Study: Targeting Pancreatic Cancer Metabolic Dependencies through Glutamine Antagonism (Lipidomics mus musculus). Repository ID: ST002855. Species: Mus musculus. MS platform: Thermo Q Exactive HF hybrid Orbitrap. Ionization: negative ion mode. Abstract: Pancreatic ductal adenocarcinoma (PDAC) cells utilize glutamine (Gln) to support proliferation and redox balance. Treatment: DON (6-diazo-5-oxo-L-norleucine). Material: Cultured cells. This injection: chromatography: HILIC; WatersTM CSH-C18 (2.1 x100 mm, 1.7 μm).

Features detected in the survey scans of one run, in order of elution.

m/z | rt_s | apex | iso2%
1164.7543 | 883 | 2.7e4 | -
702.5080 | 883 | 2.2e4 | -
769.6229 | 883 | 1.5e4 | -
773.4883 | 883 | 9.9e3 | -
421.2031 | 883 | 7.8e3 | -
539.3370 | 883 | 7.1e3 | -
911.6474 | 884 | 4.0e4 | -
1007.6660 | 884 | 2.0e4 | -
612.5573 | 884 | 2.0e4 | -
687.5200 | 884 | 1.7e4 | -
627.4762 | 885 | 5.4e4 | 28
938.6466 | 885 | 1.6e4 | -
906.6806 | 885 | 1.4e4 | -
821.6377 | 885 | 1.4e4 | -
1190.2805 | 887 | 4.9e4 | 80
776.5607 | 887 | 3.7e4 | -
654.4952 | 887 | 3.3e4 | -
900.6319 | 887 | 2.9e4 | -
1137.7356 | 887 | 2.0e4 | -
1173.2909 | 887 | 1.4e4 | -
794.5850 | 887 | 1.4e4 | -
1189.7663 | 887 | 1.2e4 | -
882.6596 | 888 | 5.3e4 | 19
373.0103 | 888 | 2.7e4 | -
845.6473 | 888 | 1.3e4 | -
666.5682 | 888 | 8.3e3 | -
1163.7508 | 889 | 3.9e4 | -
740.5605 | 889 | 3.0e4 | -
880.6442 | 889 | 2.0e4 | -
834.6238 | 889 | 1.9e4 | -
703.5116 | 889 | 1.1e4 | -
1165.7568 | 889 | 9.4e3 | -
894.5459 | 890 | 4.6e4 | -
747.4299 | 890 | 2.5e4 | -
834.5634 | 890 | 2.2e4 | -
445.2213 | 890 | 2.0e4 | -
852.5741 | 890 | 1.9e4 | -
501.1345 | 890 | 8.4e3 | -
670.5744 | 890 | 8.0e3 | -
507.1463 | 890 | 7.9e3 | -
1185.7324 | 890 | 7.8e3 | -
375.9849 | 890 | 7.6e3 | -
516.9836 | 890 | 6.8e3 | -
413.1557 | 890 | 6.0e3 | -
390.0008 | 890 | 6.0e3 | -
840.6571 | 892 | 6.0e4 | -
870.6236 | 892 | 4.3e4 | -
794.5702 | 892 | 4.0e4 | -
820.5863 | 892 | 3.6e4 | -
782.5714 | 892 | 3.0e4 | -
796.5471 | 892 | 2.7e4 | -
914.5107 | 892 | 2.2e4 | -
375.1788 | 892 | 1.1e4 | -
352.9777 | 892 | 1.0e4 | -
523.0007 | 892 | 1.0e4 | -
721.4125 | 892 | 9.8e3 | -
494.2213 | 892 | 7.3e3 | -
457.9880 | 892 | 7.3e3 | -
416.9533 | 892 | 6.9e3 | -
528.1656 | 892 | 6.1e3 | -
817.6164 | 893 | 6.3e4 | -
790.5973 | 893 | 5.6e4 | -
866.5893 | 893 | 1.6e4 | -
720.4108 | 893 | 1.0e4 | -
395.1943 | 893 | 7.9e3 | -
508.9851 | 893 | 7.6e3 | -
663.5211 | 895 | 2.8e4 | -
906.6603 | 895 | 1.8e4 | -
622.5419 | 895 | 1.7e4 | -
700.4136 | 895 | 1.4e4 | -
625.5172 | 895 | 1.3e4 | -
680.5113 | 895 | 1.1e4 | -
674.5217 | 896 | 6.3e4 | -
676.5890 | 896 | 5.9e4 | -
652.5446 | 896 | 5.4e4 | -
866.6736 | 896 | 4.1e4 | -
626.5290 | 896 | 3.3e4 | -
842.6290 | 896 | 3.1e4 | -
701.5365 | 896 | 2.6e4 | -
869.6478 | 896 | 2.2e4 | -
662.5735 | 896 | 2.1e4 | -
953.6950 | 896 | 1.1e4 | -
1021.6823 | 896 | 7.2e3 | -
939.6794 | 897 | 3.7e4 | -
650.5734 | 897 | 3.6e4 | -
836.5788 | 897 | 2.6e4 | -
889.7021 | 897 | 2.4e4 | -
938.6481 | 897 | 1.2e4 | -
636.5575 | 897 | 1.2e4 | -
695.5470 | 897 | 6.9e3 | -
843.6321 | 899 | 4.0e4 | -
683.5262 | 899 | 3.0e4 | -
742.5764 | 899 | 2.9e4 | -
841.6608 | 899 | 2.8e4 | -
599.5193 | 899 | 1.7e4 | -
477.3923 | 899 | 7.5e3 | -
361.9695 | 899 | 6.1e3 | -
860.6392 | 900 | 5.5e4 | 18
912.6319 | 900 | 5.3e4 | -
833.6038 | 900 | 3.2e4 | -
886.6546 | 900 | 2.7e4 | -
806.5850 | 900 | 2.6e4 | -
898.6168 | 900 | 1.8e4 | -
860.5799 | 900 | 1.6e4 | -
913.6636 | 900 | 1.5e4 | -
817.6449 | 900 | 1.5e4 | -
924.6708 | 900 | 1.1e4 | -
915.6075 | 900 | 8.7e3 | -
980.6191 | 900 | 6.9e3 | -
705.5790 | 901 | 4.8e4 | -
883.6915 | 901 | 2.5e4 | -
678.5599 | 901 | 1.8e4 | -
702.6049 | 901 | 1.7e4 | -
613.5049 | 901 | 1.5e4 | -
679.5436 | 901 | 1.0e4 | -
936.7013 | 901 | 6.9e3 | -
583.2456 | 901 | 6.6e3 | -
632.5489 | 902 | 5.6e4 | -
874.6162 | 902 | 2.7e4 | -
689.5365 | 902 | 1.9e4 | -
606.4489 | 902 | 7.4e3 | -
448.2737 | 902 | 6.6e3 | -
888.6319 | 904 | 5.9e4 | -
703.5523 | 904 | 3.2e4 | -
688.5882 | 904 | 9.7e3 | -
927.6504 | 904 | 9.4e3 | -
420.2424 | 904 | 7.4e3 | -
971.6413 | 904 | 7.0e3 | -
409.2910 | 904 | 6.6e3 | -
723.5355 | 905 | 3.7e4 | -
647.5847 | 905 | 2.9e4 | -
940.6617 | 905 | 2.2e4 | -
845.6479 | 905 | 2.2e4 | -
563.5519 | 905 | 2.2e4 | -
893.5757 | 905 | 1.9e4 | -
821.6394 | 905 | 1.5e4 | -
886.6161 | 905 | 1.3e4 | -
523.2563 | 905 | 7.1e3 | -
391.1476 | 905 | 6.3e3 | -
870.5909 | 905 | 6.0e3 | -
665.5365 | 906 | 5.9e4 | -
629.5470 | 906 | 5.3e4 | -
711.5572 | 906 | 5.2e4 | -
602.5291 | 906 | 3.9e4 | -
610.5421 | 906 | 3.9e4 | -
996.6503 | 906 | 3.4e4 | -
982.6351 | 906 | 3.3e4 | -
917.6222 | 906 | 3.1e4 | -
890.6035 | 906 | 3.0e4 | 56
671.5261 | 906 | 2.3e4 | -
908.6760 | 906 | 1.8e4 | -
862.5947 | 906 | 1.4e4 | -
920.5977 | 906 | 1.3e4 | -
1064.6382 | 906 | 1.2e4 | -
968.6193 | 906 | 1.2e4 | -
688.5159 | 906 | 1.1e4 | -
990.6337 | 906 | 1.1e4 | -
972.6060 | 906 | 9.7e3 | -
697.5417 | 906 | 8.8e3 | -
876.5872 | 906 | 8.4e3 | -
1028.8638 | 906 | 8.1e3 | -
709.5628 | 906 | 7.6e3 | -
1078.6525 | 906 | 6.4e3 | -
975.5785 | 906 | 6.2e3 | -
451.9711 | 906 | 6.1e3 | -
1265.3000 | 908 | 4.6e4 | 64
1264.2988 | 908 | 3.0e4 | -
882.6598 | 908 | 2.8e4 | -
1166.7706 | 908 | 1.3e4 | -
999.6251 | 908 | 1.0e4 | -
723.5782 | 908 | 7.3e3 | -
681.5791 | 909 | 3.0e4 | -
836.5792 | 909 | 1.9e4 | -
1191.7823 | 909 | 1.7e4 | -
727.5523 | 910 | 4.0e4 | -
844.6438 | 910 | 2.8e4 | -
854.6736 | 910 | 2.5e4 | -
758.5710 | 910 | 2.2e4 | -
655.5636 | 910 | 1.9e4 | -
798.5936 | 910 | 1.2e4 | -
813.5384 | 912 | 4.4e4 | -
1030.7424 | 912 | 4.3e4 | -
786.5196 | 912 | 3.3e4 | -
892.5669 | 912 | 2.4e4 | -
796.5483 | 912 | 2.2e4 | -
863.6587 | 912 | 1.7e4 | -
766.5757 | 912 | 1.6e4 | -
804.5915 | 912 | 1.5e4 | -
664.5887 | 912 | 1.1e4 | -
659.5262 | 913 | 4.6e4 | -
884.6755 | 913 | 4.6e4 | -
596.5262 | 913 | 4.5e4 | -
586.4974 | 913 | 3.1e4 | -
599.5191 | 914 | 1.5e4 | -
678.6049 | 914 | 1.3e4 | -
850.6511 | 916 | 5.5e4 | -
690.6045 | 916 | 5.3e4 | -
713.5936 | 916 | 5.0e4 | -
932.6240 | 916 | 4.3e4 | -
666.5600 | 916 | 4.1e4 | -
1029.6809 | 916 | 3.4e4 | -
1103.6844 | 916 | 3.1e4 | -
1067.9098 | 916 | 2.8e4 | -
1007.6670 | 916 | 2.7e4 | -
1011.6532 | 916 | 2.5e4 | -
553.8748 | 916 | 2.4e4 | -
393.2934 | 916 | 2.4e4 | -
925.6648 | 916 | 2.1e4 | -
1117.7004 | 916 | 2.0e4 | -
969.6689 | 916 | 1.9e4 | -
887.6847 | 916 | 1.8e4 | -
1024.6567 | 916 | 1.6e4 | -
1038.6728 | 916 | 1.5e4 | -
959.6433 | 916 | 1.3e4 | -
915.6335 | 916 | 1.3e4 | -
942.6482 | 916 | 1.1e4 | -
609.5100 | 916 | 1.1e4 | -
1089.6683 | 916 | 1.1e4 | -
760.6207 | 916 | 8.9e3 | -
971.6454 | 916 | 7.7e3 | -
755.5463 | 916 | 7.2e3 | -
614.3911 | 916 | 6.9e3 | -
786.5024 | 918 | 3.1e4 | -
815.5537 | 918 | 2.5e4 | -
781.5945 | 918 | 2.3e4 | -
894.5818 | 918 | 1.8e4 | -
768.5923 | 918 | 1.8e4 | -
498.3075 | 918 | 1.6e4 | -
793.5713 | 918 | 1.6e4 | -
407.2832 | 918 | 1.6e4 | -
351.0835 | 918 | 1.5e4 | -
886.6545 | 918 | 1.5e4 | -
982.6759 | 918 | 1.4e4 | -
877.6290 | 918 | 1.3e4 | -
683.4239 | 918 | 1.3e4 | -
764.5795 | 918 | 1.2e4 | -
565.4394 | 918 | 1.2e4 | -
564.4013 | 918 | 1.1e4 | -
773.4885 | 918 | 1.0e4 | -
494.2215 | 918 | 1.0e4 | -
727.4832 | 918 | 9.8e3 | -
421.2989 | 918 | 9.7e3 | -
789.5376 | 918 | 7.9e3 | -
659.5474 | 918 | 7.6e3 | -
373.2778 | 918 | 7.5e3 | -
389.2730 | 918 | 7.3e3 | -
572.5009 | 918 | 7.3e3 | -
634.3450 | 918 | 7.2e3 | -
897.7071 | 919 | 6.1e4 | -
903.6338 | 919 | 5.5e4 | -
906.6089 | 919 | 3.3e4 | -
860.6391 | 919 | 2.2e4 | -
596.5456 | 919 | 1.6e4 | -
841.5699 | 919 | 1.1e4 | -
583.3520 | 919 | 8.8e3 | -
683.5054 | 919 | 8.7e3 | -
852.6070 | 919 | 8.6e3 | -
701.4157 | 919 | 8.5e3 | -
1080.6438 | 919 | 7.9e3 | -
713.5735 | 921 | 5.1e4 | -
673.5415 | 921 | 3.1e4 | -
613.5058 | 922 | 3.2e4 | -
926.6866 | 922 | 2.1e4 | -
838.5948 | 922 | 2.0e4 | -
434.9807 | 922 | 1.3e4 | -
737.5942 | 922 | 1.2e4 | -
893.6792 | 922 | 8.0e3 | -
658.3670 | 922 | 7.4e3 | -
706.5270 | 923 | 5.0e4 | -
782.6071 | 923 | 4.9e4 | -
466.3021 | 923 | 1.1e4 | -
801.6041 | 923 | 9.2e3 | -
637.4183 | 923 | 8.8e3 | -
519.3902 | 923 | 7.3e3 | -
570.3472 | 923 | 7.2e3 | -
788.5035 | 923 | 7.0e3 | -
390.0007 | 923 | 6.9e3 | -
363.2515 | 923 | 6.5e3 | -
702.5979 | 923 | 6.4e3 | -
409.4049 | 925 | 2.9e4 | -
766.3773 | 925 | 1.6e4 | -
821.6460 | 925 | 9.7e3 | -
698.4412 | 925 | 7.8e3 | -
378.1534 | 925 | 7.8e3 | -
840.5670 | 925 | 6.3e3 | -
469.0290 | 925 | 6.2e3 | -
1339.3187 | 926 | 4.4e4 | 64
657.5029 | 926 | 3.5e4 | -
623.5259 | 926 | 7.9e3 | -
739.6101 | 926 | 7.1e3 | -
637.5416 | 928 | 4.9e4 | -
798.6026 | 928 | 3.1e4 | -
894.6220 | 928 | 8.5e3 | -
769.3521 | 928 | 8.2e3 | -
780.5920 | 929 | 6.1e4 | -
950.6921 | 929 | 6.1e4 | 19
808.6682 | 929 | 4.9e4 | -
772.5869 | 929 | 4.3e4 | -
668.6567 | 929 | 3.6e4 | -
695.5944 | 929 | 1.7e4 | -
1023.6969 | 929 | 1.4e4 | -
926.6478 | 929 | 1.2e4 | -
692.5404 | 929 | 6.6e3 | -
560.4418 | 929 | 6.4e3 | -
876.6821 | 930 | 5.3e4 | -
849.6638 | 930 | 3.3e4 | -
926.6836 | 930 | 2.3e4 | -
790.4791 | 930 | 1.5e4 | -
742.5758 | 930 | 1.1e4 | -
825.6198 | 930 | 1.0e4 | -
523.2565 | 930 | 6.5e3 | -
935.7272 | 930 | 6.2e3 | -
833.6759 | 931 | 5.7e4 | -
929.6940 | 931 | 4.4e4 | -
850.6660 | 931 | 4.1e4 | -
393.2941 | 931 | 3.8e4 | -
823.6484 | 931 | 2.7e4 | -
713.5930 | 931 | 2.7e4 | -
915.6792 | 931 | 2.3e4 | -
381.0091 | 931 | 2.2e4 | -
927.6519 | 931 | 1.8e4 | -
932.6697 | 931 | 1.7e4 | -
423.2258 | 931 | 1.3e4 | -
723.5782 | 931 | 1.0e4 | -
374.9921 | 931 | 1.0e4 | -
695.3123 | 931 | 9.8e3 | -
414.1470 | 931 | 9.3e3 | -
489.3011 | 931 | 9.3e3 | -
382.1694 | 931 | 8.0e3 | -
369.9679 | 931 | 6.0e3 | -
691.5520 | 933 | 5.1e4 | -
638.5727 | 933 | 4.8e4 | -
727.5685 | 933 | 2.6e4 | -
726.4811 | 933 | 1.7e4 | -
726.5234 | 933 | 1.6e4 | -
772.4866 | 933 | 1.5e4 | -
641.5363 | 933 | 1.2e4 | -
391.1503 | 933 | 1.1e4 | -
451.9711 | 933 | 1.0e4 | -
530.9995 | 933 | 9.0e3 | -
651.9127 | 933 | 8.0e3 | -
537.0166 | 933 | 7.9e3 | -
516.9838 | 933 | 7.4e3 | -
473.2106 | 933 | 6.5e3 | -
885.7069 | 935 | 6.2e4 | -
736.6098 | 935 | 4.2e4 | -
677.5308 | 935 | 3.3e4 | -
720.6149 | 935 | 2.2e4 | -
650.5734 | 935 | 2.2e4 | -
440.9979 | 935 | 1.7e4 | -
744.5918 | 935 | 1.7e4 | -
463.0123 | 935 | 1.5e4 | -
583.2458 | 935 | 9.1e3 | -
443.9723 | 935 | 8.6e3 | -
459.3268 | 935 | 7.0e3 | -
362.9817 | 935 | 6.9e3 | -
383.9837 | 935 | 6.9e3 | -
416.9535 | 935 | 6.5e3 | -
451.2851 | 935 | 6.4e3 | -
430.9689 | 935 | 6.2e3 | -
858.6600 | 936 | 4.8e4 | -
694.5992 | 936 | 1.5e4 | -
762.4577 | 936 | 8.2e3 | -
770.6079 | 936 | 6.2e3 | -
702.6158 | 937 | 5.0e4 | -
778.5664 | 937 | 5.0e4 | -
941.6948 | 937 | 3.9e4 | -
663.5572 | 937 | 2.1e4 | -
710.5932 | 937 | 2.1e4 | -
927.6792 | 937 | 1.6e4 | -
789.4770 | 939 | 2.4e4 | -
624.5767 | 939 | 1.8e4 | -
733.6111 | 939 | 6.8e3 | -
504.2170 | 939 | 6.7e3 | -
692.5561 | 940 | 1.8e4 | -
625.5420 | 940 | 1.5e4 | -
846.6605 | 941 | 5.4e4 | -
870.7053 | 941 | 5.0e4 | -
627.5510 | 941 | 3.4e4 | -
873.6793 | 941 | 3.3e4 | -
942.6781 | 941 | 2.5e4 | -
837.6346 | 941 | 2.2e4 | -
863.6503 | 941 | 2.1e4 | -
421.2991 | 941 | 8.1e3 | -
902.6482 | 941 | 7.9e3 | -
945.6533 | 941 | 7.6e3 | -
651.5577 | 941 | 6.7e3 | -
667.5526 | 942 | 5.6e4 | -
1412.3379 | 942 | 2.1e4 | -
912.7072 | 942 | 2.0e4 | -
836.6326 | 942 | 1.5e4 | -
928.6635 | 942 | 1.3e4 | -
910.6892 | 942 | 1.1e4 | -
889.6656 | 942 | 1.0e4 | -
968.6941 | 942 | 9.3e3 | -
601.5260 | 942 | 8.5e3 | -
625.5796 | 942 | 6.2e3 | -
658.5692 | 944 | 1.9e4 | -
620.5992 | 944 | 1.3e4 | -
610.5615 | 944 | 6.7e3 | -
